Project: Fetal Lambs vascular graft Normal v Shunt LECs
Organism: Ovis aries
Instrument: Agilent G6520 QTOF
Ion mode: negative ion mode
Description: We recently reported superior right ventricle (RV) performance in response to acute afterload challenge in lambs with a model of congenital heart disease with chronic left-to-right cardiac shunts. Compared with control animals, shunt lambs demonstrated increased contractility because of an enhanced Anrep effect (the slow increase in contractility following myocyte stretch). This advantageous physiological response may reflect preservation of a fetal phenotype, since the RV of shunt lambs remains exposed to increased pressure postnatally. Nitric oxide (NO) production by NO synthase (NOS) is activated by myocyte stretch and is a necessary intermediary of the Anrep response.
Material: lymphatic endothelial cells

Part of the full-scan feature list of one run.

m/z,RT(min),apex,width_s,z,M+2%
168.962,23.66,8.2e2,17,-,-
293.888,23.68,1.4e3,16,-,-
170.834,23.68,1.0e3,28,-,-
276.946,23.70,1.6e3,42,-,-
291.198,23.71,9.4e2,19,-,-
433.291,23.71,9.4e2,21,-,-
257.924,23.73,1.1e3,15,-,-
254.948,23.73,1.1e3,9,-,-
433.294,23.73,9.4e2,31,-,-
443.255,23.73,8.7e2,45,-,-
312.899,23.73,8.4e2,24,-,-
325.180,23.73,8.2e2,14,-,-
1031.013,23.75,1.1e3,185,-,-
212.940,23.75,8.6e2,9,-,-
193.029,23.78,1.6e3,10,-,-
415.870,23.78,9.6e2,23,-,-
460.896,23.78,9.6e2,6,-,-
462.900,23.78,8.9e2,19,-,-
358.879,23.80,1.4e3,137,-,-
318.892,23.80,8.8e2,14,-,-
691.973,23.81,1.3e3,164,-,-
519.847,23.81,1.0e3,103,-,-
350.843,23.81,8.7e2,37,-,-
143.106,23.85,1.2e3,9,-,-
251.018,23.85,1.0e3,14,-,-
413.863,23.85,9.2e2,7,-,-
442.854,23.85,8.8e2,16,-,-
416.870,23.85,8.3e2,10,-,-
460.904,23.86,8.4e2,6,-,-
196.886,23.88,1.3e3,6,-,-
656.787,23.88,1.1e3,7,-,-
236.992,23.90,9.9e2,12,-,-
498.873,23.90,8.3e2,51,-,-
233.925,23.91,1.4e3,13,-,-
434.868,23.91,1.0e3,9,-,-
455.831,23.93,9.7e2,19,-,-
218.926,23.93,8.8e2,22,-,-
338.969,23.93,8.6e2,8,-,-
233.923,23.96,1.3e3,15,-,-
300.990,23.96,1.1e3,43,-,-
236.996,23.96,9.8e2,11,-,-
457.831,23.98,1.4e3,56,-,-
264.035,23.98,1.1e3,15,-,-
1062.009,23.98,8.4e2,23,-,-
212.941,23.98,8.3e2,9,-,-
432.908,23.98,8.2e2,7,-,-
171.138,24.00,1.2e3,101,-,-
318.895,24.00,1.0e3,17,-,-
191.001,24.00,8.4e2,8,-,-
257.921,24.01,1.1e3,15,-,-
520.845,24.01,9.4e2,21,-,-
220.926,24.01,8.8e2,13,-,-
496.878,24.01,8.3e2,8,-,-
201.024,24.03,1.6e3,44,-,-
517.849,24.03,1.2e3,133,-,-
251.014,24.03,1.1e3,11,-,-
434.878,24.03,1.0e3,8,-,-
214.921,24.03,8.4e2,16,-,-
519.843,24.03,8.3e2,6,-,-
161.004,24.05,9.2e2,61,-,-
199.167,24.05,8.4e2,24,-,-
98.952,24.06,1.1e3,135,-,-
500.847,24.08,1.5e3,83,-,-
138.938,24.08,1.0e3,68,-,-
163.003,24.13,9.1e2,8,-,-
293.892,24.15,1.6e3,9,-,-
234.922,24.15,1.5e3,147,-,-
212.937,24.15,1.1e3,15,-,-
254.949,24.16,1.1e3,7,-,-
256.237,24.16,9.9e2,85,-,-
490.800,24.16,9.7e2,13,-,-
430.838,24.16,9.2e2,5,-,-
439.873,24.16,8.6e2,8,-,-
498.881,24.16,8.3e2,10,-,-
192.992,24.18,1.5e3,13,-,-
439.869,24.18,1.2e3,73,-,-
443.255,24.18,1.2e3,89,-,-
866.004,24.18,1.2e3,138,1,-
280.942,24.18,9.4e2,11,-,-
166.024,24.20,8.2e2,17,-,-
682.789,24.20,8.1e2,29,-,-
201.024,24.21,1.7e3,49,-,-
406.864,24.21,1.2e3,43,-,-
638.786,24.21,1.2e3,11,-,-
137.934,24.21,9.8e2,15,-,-
253.027,24.21,9.8e2,34,-,-
432.908,24.21,9.0e2,10,-,-
442.863,24.21,8.3e2,14,-,-
305.218,24.23,9.7e2,43,-,-
274.881,24.25,1.6e3,95,-,-
282.251,24.25,1.5e3,126,-,-
318.898,24.25,1.1e3,21,-,-
264.028,24.26,9.8e2,8,-,-
462.897,24.26,8.4e2,43,-,-
193.018,24.28,1.6e3,10,-,-
251.017,24.28,9.4e2,17,-,-
196.881,24.30,1.4e3,12,-,-
170.833,24.30,1.1e3,15,-,-
1176.233,24.30,9.5e2,125,-,-
498.875,24.31,8.8e2,46,-,-
227.200,24.33,1.1e3,43,-,-
205.014,24.33,1.0e3,38,-,-
501.841,24.33,9.0e2,37,-,-
455.834,24.35,9.9e2,16,-,-
257.925,24.35,9.7e2,10,-,-
579.813,24.36,1.3e3,189,-,-
176.045,24.38,1.3e3,199,-,-
434.874,24.38,1.2e3,17,-,-
172.830,24.41,1.0e3,42,-,-
276.948,24.43,1.7e3,15,-,-
233.037,24.45,1.1e3,33,-,-
212.939,24.45,1.0e3,20,-,-
415.870,24.45,9.0e2,38,-,-
236.993,24.46,1.2e3,26,-,-
997.009,24.46,8.5e2,69,-,-
248.970,24.48,1.5e3,26,-,-
638.781,24.48,1.1e3,192,-,-
519.843,24.48,9.8e2,9,-,-
442.857,24.48,8.6e2,34,-,-
656.791,24.50,1.3e3,49,-,-
439.864,24.50,1.1e3,9,-,-
264.030,24.50,1.1e3,16,-,-
354.854,24.50,1.1e3,62,-,-
256.234,24.50,9.8e2,9,-,-
199.170,24.50,8.2e2,43,-,-
577.817,24.51,1.2e3,136,-,-
205.012,24.51,1.1e3,36,-,-
433.292,24.51,8.5e2,15,-,-
193.021,24.53,1.6e3,9,-,-
458.831,24.55,1.2e3,72,1,-
318.898,24.56,1.1e3,22,-,-
253.022,24.56,8.7e2,10,-,-
198.999,24.58,1.1e3,83,-,-
399.860,24.58,8.6e2,22,-,-
220.924,24.58,8.2e2,30,-,-
265.030,24.60,1.4e3,21,-,-
413.851,24.60,1.0e3,20,-,-
276.948,24.61,1.4e3,8,-,-
218.927,24.61,9.0e2,7,-,-
477.838,24.65,9.0e2,100,-,-
233.923,24.66,1.4e3,44,-,-
318.892,24.66,1.0e3,9,-,-
455.836,24.66,9.0e2,17,-,-
212.938,24.66,8.9e2,9,-,-
612.778,24.66,8.6e2,5,-,-
291.196,24.66,8.5e2,10,-,-
432.910,24.66,8.4e2,11,-,-
177.038,24.68,8.1e2,14,-,-
424.843,24.70,8.5e2,19,-,-
161.003,24.70,8.1e2,10,-,-
254.947,24.71,1.1e3,14,-,-
490.802,24.71,1.0e3,63,-,-
256.234,24.71,9.5e2,8,-,-
536.806,24.73,1.8e3,125,-,-
196.881,24.73,1.5e3,4,-,-
458.826,24.73,1.0e3,9,-,-
300.990,24.73,1.0e3,21,-,-
462.901,24.73,8.4e2,17,-,-
259.920,24.75,1.1e3,107,-,-
243.968,24.75,8.7e2,41,-,-
193.017,24.76,1.6e3,7,-,-
214.922,24.76,1.1e3,11,-,-
560.805,24.76,8.4e2,69,-,-
244.967,24.78,1.8e3,8,-,-
533.811,24.78,1.2e3,65,-,-
432.901,24.78,9.9e2,9,-,-
264.026,24.78,9.8e2,13,-,-
430.899,24.78,8.4e2,6,-,-
496.875,24.80,9.7e2,15,-,-
338.966,24.80,8.4e2,5,-,-
176.973,24.83,1.5e3,38,-,-
305.214,24.83,9.2e2,7,-,-
594.774,24.85,1.3e3,144,1,-
415.872,24.85,1.1e3,8,-,-
439.874,24.85,1.0e3,5,-,-
445.262,24.85,8.9e2,18,-,-
291.197,24.85,8.2e2,16,-,-
552.816,24.86,1.6e3,159,1,36
234.921,24.86,1.6e3,42,-,-
408.861,24.86,1.5e3,65,-,-
218.925,24.88,1.1e3,12,-,-
284.266,24.88,8.3e2,21,-,-
256.897,24.90,1.2e3,42,-,-
233.041,24.90,1.0e3,5,-,-
251.016,24.91,1.1e3,53,-,-
168.965,24.91,9.3e2,19,-,-
256.900,24.93,1.0e3,10,-,-
580.811,24.93,1.0e3,83,-,-
433.290,24.93,1.0e3,45,-,-
354.954,24.93,9.4e2,39,-,-
276.949,24.95,1.5e3,10,-,-
406.861,24.95,1.1e3,17,-,-
214.917,24.95,9.9e2,23,-,-
161.006,24.95,8.3e2,31,-,-
416.869,24.96,1.0e3,12,-,-
433.293,24.96,9.4e2,14,-,-
516.803,24.96,8.1e2,7,-,-
193.022,25.00,1.7e3,11,-,-
176.046,25.00,1.3e3,14,-,-
212.938,25.00,1.2e3,18,-,-
